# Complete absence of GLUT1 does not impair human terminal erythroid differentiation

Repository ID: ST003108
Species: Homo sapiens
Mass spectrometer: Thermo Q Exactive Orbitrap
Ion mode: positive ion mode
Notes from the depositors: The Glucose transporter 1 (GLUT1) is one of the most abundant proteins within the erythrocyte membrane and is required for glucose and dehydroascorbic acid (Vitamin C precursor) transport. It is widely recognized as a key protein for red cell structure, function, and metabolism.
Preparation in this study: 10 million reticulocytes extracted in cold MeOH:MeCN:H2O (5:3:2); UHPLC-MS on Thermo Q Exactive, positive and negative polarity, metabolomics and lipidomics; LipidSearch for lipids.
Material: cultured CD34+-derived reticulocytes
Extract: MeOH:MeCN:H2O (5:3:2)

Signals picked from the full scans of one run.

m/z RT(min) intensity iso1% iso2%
97.009 4.74 1.4e4 - -
70.515 4.74 9.5e3 - -
113.035 4.74 9.2e3 - -
124.051 4.74 8.6e3 - -
115.039 4.74 7.7e3 - -
121.029 4.74 7.1e3 - -
78.501 4.76 1.0e4 - -
450.018 4.77 1.0e4 - -
120.056 4.77 9.4e3 - -
126.066 4.77 9.1e3 - -
142.098 4.77 8.6e3 - -
82.066 4.77 8.4e3 - -
179.093 4.78 7.7e4 - -
137.082 4.78 1.7e4 - -
138.066 4.78 1.4e4 - -
154.097 4.78 1.1e4 - -
141.066 4.78 1.1e4 - -
187.924 4.78 9.4e3 - -
81.045 4.78 9.3e3 - -
106.050 4.78 9.0e3 - -
117.091 4.78 8.3e3 - -
100.064 4.79 4.2e4 - -
122.072 4.79 4.2e4 - -
85.040 4.79 2.9e4 - -
101.043 4.79 9.5e3 - -
86.085 4.79 9.2e3 - -
146.081 4.79 8.4e3 - -
213.160 4.79 8.1e3 - -
97.010 4.80 1.5e4 - -
229.180 4.80 9.0e3 - -
68.050 4.80 8.9e3 - -
90.009 4.80 2.7e4 - -
133.101 4.82 9.6e3 - -
184.144 4.82 9.4e3 - -
464.130 4.83 1.0e4 - -
160.969 4.83 9.6e3 - -
153.959 4.83 7.6e3 - -
91.028 4.83 7.6e3 - -
98.017 4.83 7.2e3 - -
115.964 4.84 1.4e5 - -
